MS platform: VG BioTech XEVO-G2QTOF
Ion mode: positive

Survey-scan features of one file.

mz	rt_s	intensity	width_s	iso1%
128.955	116	1.4e2	1	-
171.987	116	1.4e2	2	-
130.047	116	2.0e2	2	-
147.030	116	2.2e2	1	-
166.087	116	1.9e2	3	-
244.157	116	1.6e2	2	-
139.005	116	1.6e2	3	-
128.948	117	2.7e2	1	-
202.180	117	2.7e2	1	-
171.994	117	2.1e2	1	-
129.019	117	3.4e2	3	-
186.956	117	3.0e2	7	-
116.054	117	2.1e2	3	-
232.097	117	1.9e2	4	-
157.015	117	1.7e2	2	-
98.985	117	1.1e2	3	-
125.061	117	1.7e2	2	-
138.053	117	1.4e2	2	-
127.040	117	1.2e2	1	-
244.153	117	3.5e2	1	-
242.984	117	1.6e2	2	-
291.092	117	1.5e2	1	-
292.051	117	1.8e2	4	-
229.154	117	1.7e2	2	-
306.037	117	1.2e2	1	-
89.506	118	1.2e2	2	-
148.065	118	1.3e2	2	-
96.960	118	1.3e2	6	-
116.051	118	2.3e2	3	-
147.930	118	1.8e2	2	-
308.102	118	1.3e2	2	-
291.086	118	2.8e2	2	-
201.122	118	1.3e2	1	-
232.980	119	2.6e2	1	-
147.028	119	1.9e2	2	-
199.989	119	1.5e2	3	-
241.152	119	1.4e2	2	-
189.959	119	1.4e2	1	-
265.158	119	1.3e2	1	-
125.065	119	2.5e2	1	-
132.099	119	1.8e2	3	-
257.110	119	1.1e2	2	-
308.094	119	3.1e2	5	-
249.124	119	2.4e2	2	-
113.964	119	2.2e2	2	-
184.982	119	1.9e2	2	-
112.019	119	1.4e2	2	-
153.126	119	1.2e2	1	-
308.083	119	3.1e2	1	-
114.055	119	1.3e2	2	-
189.127	120	1.3e2	1	-
114.972	120	1.1e2	2	-
150.056	120	1.5e2	2	-
476.116	120	1.1e2	2	-
132.103	120	2.6e2	2	-
166.084	120	2.6e2	6	-
232.096	120	2.2e2	2	-
158.004	120	1.9e2	2	-
154.988	120	1.5e2	2	-
125.065	120	2.6e2	1	-
149.932	120	1.4e2	3	-
349.090	120	1.1e2	1	-
169.978	121	2.8e2	2	-
139.000	121	1.8e2	3	-
212.092	121	1.4e2	1	-
186.956	121	2.5e2	5	-
120.078	121	1.6e2	4	-
96.962	121	1.5e2	2	-
182.990	121	1.4e2	2	-
123.043	121	1.2e2	2	-
148.062	121	2.2e2	2	-
175.087	121	3.3e2	3	-
209.094	121	1.8e2	4	-
130.049	122	3.2e2	7	-
242.984	122	1.5e2	3	-
154.965	122	1.1e2	1	-
481.114	122	1.4e2	3	-
96.960	122	1.1e2	3	-
230.103	122	1.7e2	4	-
303.094	122	2.7e2	3	-
476.123	122	2.3e2	4	-
307.088	122	2.0e2	4	-
152.081	122	2.0e2	3	-
160.097	122	1.4e2	3	-
110.020	123	2.8e2	6	-
212.090	123	2.2e2	3	-
232.101	123	1.3e2	4	-
141.957	124	3.7e2	4	-
139.004	124	1.6e2	5	-
209.088	124	1.5e2	4	-
145.048	124	1.4e2	4	-
111.021	124	2.7e2	3	-
371.148	124	1.9e2	4	-
125.063	124	1.7e2	5	-
310.060	124	1.4e2	4	-
249.122	124	1.4e2	6	-
120.082	124	1.3e2	7	-
148.059	124	2.2e2	4	-
476.134	124	1.4e2	3	-
89.506	124	1.3e2	5	-
127.037	124	1.2e2	4	-
169.978	125	2.7e2	7	-
408.144	125	1.8e2	3	-
210.076	125	3.2e2	2	-
157.013	125	2.0e2	4	-
113.060	125	1.2e2	3	-
166.092	125	1.2e2	3	-
310.186	125	1.1e2	3	-
141.960	126	3.8e2	6	-
271.066	126	1.3e2	2	-
154.989	126	1.2e2	3	-
130.047	126	1.9e2	3	-
96.960	126	1.6e2	2	-
307.076	126	1.3e2	2	-
182.990	126	2.4e2	2	-
199.990	126	1.2e2	2	-
539.122	127	2.1e2	3	-
308.096	127	1.4e2	5	-
171.995	127	1.7e2	2	-
382.184	128	3.5e2	3	-
186.958	128	2.9e2	1	-
607.247	128	1.9e2	1	-
171.992	128	1.8e2	3	-
181.064	128	3.0e2	3	-
150.070	128	1.5e2	1	-
127.070	128	3.3e2	2	-
164.042	128	3.3e2	4	-
460.223	128	1.6e2	2	-
88.112	129	3.2e2	3	-
129.055	129	1.4e2	3	-
148.067	129	1.1e2	2	-
489.205	129	1.9e2	3	-
426.024	129	1.8e2	3	-
139.000	129	1.4e2	4	-
181.051	129	2.0e2	3	-
467.049	130	2.0e2	3	-
382.172	130	1.7e2	4	-
350.097	130	2.0e2	2	-
130.049	130	2.0e2	4	-
98.984	130	1.2e2	1	-
286.139	130	1.1e2	1	-
308.082	130	1.1e2	3	-
467.059	130	2.4e2	2	-
378.138	130	1.2e2	2	-
353.092	130	1.2e2	4	-
193.072	130	3.6e2	2	-
110.020	130	2.8e2	6	-
307.083	130	1.2e2	5	-
153.136	130	1.2e2	6	-
308.099	130	1.1e2	5	-
186.956	131	3.5e2	1	-
139.037	131	2.4e2	5	-
232.100	131	2.3e2	2	-
247.136	132	1.3e2	5	-
250.130	132	2.9e2	5	-
125.066	132	1.9e2	5	-
123.043	134	2.7e2	4	-
171.989	134	1.1e2	5	-
606.250	134	1.2e2	6	-
138.053	135	2.5e2	6	-
589.239	135	2.1e2	2	-
193.067	135	1.8e2	8	-
356.104	135	1.2e2	6	-
398.174	135	1.2e2	5	-
121.063	136	1.7e2	4	-
192.064	136	3.9e2	5	-
103.054	136	3.8e2	2	-
209.090	136	3.6e2	4	-
129.017	136	2.3e2	11	-
538.196	136	1.4e2	4	-
158.071	137	3.8e2	3	-
192.068	137	3.2e2	4	-
138.094	137	1.9e2	2	-
361.142	137	1.6e2	3	-
158.003	137	1.2e2	5	-
190.086	138	1.4e2	3	-
135.069	138	2.9e2	3	-
139.004	138	1.2e2	7	-
308.094	139	1.3e2	3	-
111.019	139	2.4e2	3	-
270.092	139	1.1e2	4	-
171.992	140	3.0e2	10	-
199.980	140	1.1e2	2	-
171.143	140	1.4e2	4	-
589.251	140	1.2e2	6	-
418.171	142	2.6e2	3	-
199.986	142	2.5e2	9	-
113.964	142	2.2e2	5	-
130.048	142	2.1e2	7	-
227.104	142	1.9e2	3	-
221.090	142	3.7e2	4	-
141.958	142	3.2e2	9	-
182.084	142	1.2e2	1	-
483.187	142	1.1e2	3	-
149.932	142	1.1e2	2	-
278.604	143	3.8e2	5	-
373.117	143	1.6e2	1	-
113.059	143	1.3e2	9	-
154.965	143	1.3e2	5	-
202.952	143	3.7e2	9	-
